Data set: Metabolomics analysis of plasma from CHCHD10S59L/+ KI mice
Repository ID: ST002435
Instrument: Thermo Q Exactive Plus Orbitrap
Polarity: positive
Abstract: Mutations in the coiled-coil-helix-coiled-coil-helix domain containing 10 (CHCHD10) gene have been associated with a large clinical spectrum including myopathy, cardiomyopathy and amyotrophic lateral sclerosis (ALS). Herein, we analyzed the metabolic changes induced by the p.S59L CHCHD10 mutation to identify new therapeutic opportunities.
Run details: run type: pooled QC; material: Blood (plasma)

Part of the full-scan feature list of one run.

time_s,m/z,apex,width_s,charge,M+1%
188,242.103,4.1e6,15,-,-
189,238.100,1.3e9,15,1,14
189,125.016,4.9e7,15,1,7
189,207.058,3.9e7,15,-,-
189,220.089,1.3e7,15,1,16
189,209.055,1.2e7,14,-,-
189,347.143,3.5e6,17,-,-
189,179.063,1.4e7,15,-,-
192,154.123,3.6e6,2,-,-
193,305.133,2.9e7,15,1,16
195,122.097,2.9e6,61,-,-
195,367.272,3.3e6,11,-,-
196,359.144,6.0e6,14,-,-
196,277.138,3.0e6,15,-,-
198,303.117,4.7e6,24,-,-
199,487.180,4.5e6,6,1,21
200,244.093,4.2e6,9,-,-
205,112.051,2.0e7,15,1,4
205,170.082,8.9e6,4,1,10
214,305.133,4.7e7,13,1,17
219,253.101,7.6e6,7,1,12
219,160.076,4.5e6,11,-,-
222,418.254,3.2e6,18,1,29
223,339.229,2.2e7,11,1,20
225,114.067,2.1e8,9,1,4
225,227.126,7.9e6,7,1,9
228,254.095,3.2e7,14,1,14
233,446.249,3.3e7,20,-,-
237,447.252,8.6e6,19,-,-
241,239.176,4.8e6,13,-,-
243,359.143,7.2e6,12,1,20
249,434.248,3.4e6,21,-,-
253,254.095,1.5e7,10,1,15
255,189.087,7.4e6,6,-,-
260,432.233,2.9e6,17,1,25
278,126.022,1.2e8,11,1,0
278,108.012,3.8e6,11,1,4
279,251.037,5.0e6,9,1,4
280,272.259,3.6e6,15,-,-
285,426.359,7.7e6,8,1,27
